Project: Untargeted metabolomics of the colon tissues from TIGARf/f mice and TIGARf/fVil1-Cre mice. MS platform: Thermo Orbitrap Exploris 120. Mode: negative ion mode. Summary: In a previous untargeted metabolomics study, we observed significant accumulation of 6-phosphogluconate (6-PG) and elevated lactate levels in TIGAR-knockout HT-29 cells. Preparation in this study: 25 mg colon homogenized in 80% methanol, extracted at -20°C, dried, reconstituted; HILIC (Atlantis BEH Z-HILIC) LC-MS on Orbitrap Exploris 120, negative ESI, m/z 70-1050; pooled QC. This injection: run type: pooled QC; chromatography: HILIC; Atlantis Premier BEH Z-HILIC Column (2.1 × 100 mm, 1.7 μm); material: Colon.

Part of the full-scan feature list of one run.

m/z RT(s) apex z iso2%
168.9894 410 1.2e6 - -
112.0517 410 1.1e6 - -
89.0244 413 1.5e6 - -
88.0404 413 9.4e5 - -
112.9373 414 2.0e6 - -
112.9373 414 2.3e6 - -
133.0143 415 2.2e6 - -
131.0826 415 2.1e6 - -
365.0409 415 7.7e5 1 -
115.0037 415 7.3e5 - -
173.1044 416 4.3e6 1 -
168.9894 416 1.4e6 - -
369.1975 416 4.5e5 - -
89.0244 416 1.5e6 - -
255.1075 417 8.9e5 - -
258.0820 417 8.7e5 1 -
133.0143 418 1.6e6 - -
146.9660 421 2.5e6 - -
89.0244 422 1.4e6 - -
88.0404 422 8.3e5 - -
143.9915 423 4.1e5 - -
168.9894 423 1.4e6 - -
143.9915 425 4.5e5 - -
115.0037 427 4.2e5 - -
141.0170 427 1.6e6 - -
194.9058 429 7.6e5 - -
115.0037 429 4.3e5 - -
145.0983 430 1.9e6 - -
89.0244 431 1.3e6 - -
145.0983 432 3.2e6 - -
115.0037 432 4.1e5 - -
237.8712 434 5.2e5 - -
238.8701 434 5.5e5 - -
160.8927 435 4.0e5 - -
133.0143 435 1.2e6 - -
131.0826 435 7.6e5 - -
162.8934 435 5.5e5 - -
115.0037 435 4.8e5 - -
240.8708 436 7.7e5 - -
88.0404 436 7.6e5 - -
503.9591 436 5.0e5 - -
402.0105 436 4.5e5 - -
146.9660 436 3.6e6 - -
234.8722 436 5.1e5 - -
481.9770 437 1.9e6 - -
230.0758 437 9.5e5 1 -
251.4697 437 5.7e5 - -
115.0038 437 4.3e5 - -
133.0143 437 1.3e6 - -
131.0826 437 8.1e5 1 -
201.0255 437 5.2e5 - -
146.1016 437 4.9e5 - -
227.1013 439 7.1e5 1 -
168.9894 440 1.7e6 - -
194.9058 440 6.4e5 - -
194.9058 442 6.0e5 - -
141.0170 443 1.5e6 - -
168.9894 444 1.6e6 - -
88.0404 446 7.1e5 - -
143.9915 447 4.3e5 - -
143.9915 449 4.9e5 - -
141.0170 450 1.7e6 1 -
168.9894 451 1.6e6 - -
88.0404 451 6.7e5 - -
143.9915 452 5.4e5 - -
168.9894 453 1.6e6 - -
88.0404 454 6.4e5 - -
89.0244 454 1.1e6 - -
143.9915 455 5.8e5 - -
141.0170 457 1.9e6 - -
88.0404 459 6.6e5 - -
143.9915 459 6.0e5 - -
88.0404 463 6.5e5 - -
143.9915 464 5.7e5 - -
88.0404 464 6.3e5 - -
112.0517 466 8.9e5 - -
78.9590 467 4.4e5 - -
143.9915 468 5.6e5 - -
78.9590 470 4.6e5 - -
168.9894 470 1.8e6 - -
89.0244 471 1.0e6 - -
521.9833 472 1.1e6 - -
141.0170 473 1.8e6 - -
83.0251 473 5.5e5 - -
217.0030 473 5.4e5 - -
143.9915 474 5.7e5 - -
78.9590 474 5.2e5 - -
89.0244 474 1.0e6 - -
194.9058 475 5.3e5 - -
141.0170 475 1.9e6 - -
78.9590 476 5.2e5 - -
442.0168 477 4.3e5 - -
463.9862 477 5.0e5 - -
78.9590 478 5.3e5 - -
88.0404 478 5.6e5 - -
143.9915 480 5.5e5 - -
168.9894 480 1.8e6 - -
83.0251 480 5.3e5 - -
116.9286 480 4.7e5 - -
271.4728 480 6.2e5 - -
88.0404 480 5.6e5 - -
143.9915 481 5.4e5 - -
88.0404 483 5.8e5 - -
78.9590 483 5.1e5 - -
168.9893 484 1.9e6 - -
201.0255 484 6.2e5 - -
88.0404 487 5.9e5 - -
141.0170 488 1.8e6 - -
143.9915 488 5.7e5 - -
168.9894 489 2.0e6 - -
116.9286 490 4.4e5 - -
143.9915 490 5.5e5 - -
78.9590 490 4.4e5 - -
146.9660 491 3.3e6 - -
141.0170 491 1.8e6 - -
83.0251 492 5.5e5 - -
143.9915 493 5.8e5 - -
78.9590 494 4.3e5 - -
78.9590 494 4.1e5 - -
143.9915 497 5.5e5 - -
88.0404 497 5.0e5 - -
168.9894 499 1.9e6 - -
143.9915 499 5.9e5 1 -
88.0404 500 5.1e5 - -
141.0171 500 1.7e6 - -
143.9915 503 5.2e5 - -
143.9915 505 5.4e5 - -
88.0404 505 4.7e5 - -
201.0255 505 4.2e5 - -
143.9915 507 5.6e5 - -
85.0043 507 5.4e5 - -
141.0170 508 1.7e6 - -
88.0404 508 4.8e5 - -
88.0404 513 4.2e5 - -
143.9915 513 5.0e5 1 -
88.0404 514 4.6e5 - -
143.9914 517 4.9e5 - -
141.0170 519 1.6e6 - -
88.0404 519 4.1e5 - -
143.9915 519 4.4e5 - -
168.9894 520 2.3e6 - -
146.9660 523 4.3e6 - -
88.0404 523 4.1e5 - -
168.9893 523 2.4e6 - -
141.0170 523 1.5e6 - -
141.0171 524 1.5e6 - -
88.0404 524 4.0e5 - -
112.0517 524 8.0e5 - -
168.9894 525 2.4e6 - -
141.0170 528 1.5e6 - -
116.9286 531 4.0e5 - -
83.0251 533 3.9e5 - -
168.9894 534 2.5e6 - -
141.0170 534 1.4e6 - -
146.9660 535 4.6e6 - -
168.9894 538 2.6e6 - -
112.0517 540 6.8e5 - -
168.9894 542 2.7e6 - -
168.9894 543 2.7e6 - -
168.9894 547 2.7e6 - -
141.0170 550 1.4e6 - -
384.9710 550 1.9e6 - -
168.9894 551 2.7e6 - -
141.0170 551 1.4e6 - -
146.9660 553 4.9e6 - -
168.9894 554 2.8e6 - -
89.0244 554 5.4e5 - -
141.0170 558 1.4e6 - -
168.9894 559 2.8e6 - -
168.9894 562 2.8e6 - -
85.0043 562 5.4e5 - -
141.0170 563 1.4e6 - -
141.0170 565 1.4e6 - -
168.9894 566 2.8e6 1 -
141.0170 569 1.5e6 - -
168.9894 570 2.7e6 - -
